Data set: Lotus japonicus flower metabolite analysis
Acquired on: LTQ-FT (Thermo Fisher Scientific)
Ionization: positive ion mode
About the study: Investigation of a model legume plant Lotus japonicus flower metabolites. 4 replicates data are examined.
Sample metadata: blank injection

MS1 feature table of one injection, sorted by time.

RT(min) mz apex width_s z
5.12 249.205 1.1e4 6 1
5.18 1121.997 6.1e3 124 -
5.20 1421.980 4.6e3 40 -
5.26 294.263 1.9e4 15 1
5.26 249.205 1.6e4 23 -
5.26 294.260 3.4e3 22 1
5.28 1221.991 6.9e3 124 -
5.28 252.216 4.0e3 13 -
5.32 224.185 2.9e3 17 -
5.37 250.209 2.7e3 14 -
5.39 267.235 2.4e3 10 -
5.45 294.263 1.9e4 13 -
5.45 252.216 4.7e3 21 -
5.55 295.267 3.4e3 29 -
5.57 267.235 2.5e3 7 -
5.63 249.205 1.5e4 32 1
5.67 436.342 6.9e3 92 -
5.69 267.235 3.1e3 7 -
5.74 294.263 1.7e4 15 -
5.82 252.216 5.6e3 33 -
5.84 266.232 1.7e4 52 -
5.84 224.185 3.2e3 6 -
5.99 224.185 3.1e3 13 -
5.99 207.159 2.6e3 6 -
6.01 295.267 3.5e3 20 -
6.06 250.209 2.7e3 13 -
6.10 294.263 1.6e4 21 -
6.10 266.232 1.5e4 49 1
6.10 360.150 2.8e3 4 -
6.15 224.185 3.4e3 14 -
6.26 295.266 2.6e3 4 -
6.28 252.216 6.1e3 49 -
6.32 1022.002 3.7e3 128 -
6.37 294.263 1.5e4 39 1
6.48 250.209 2.8e3 22 -
6.54 295.267 2.5e3 8 -
6.62 295.267 2.6e3 11 -
6.63 348.070 7.8e3 4 -
6.65 224.185 2.5e3 22 -
6.71 249.205 1.7e4 43 -
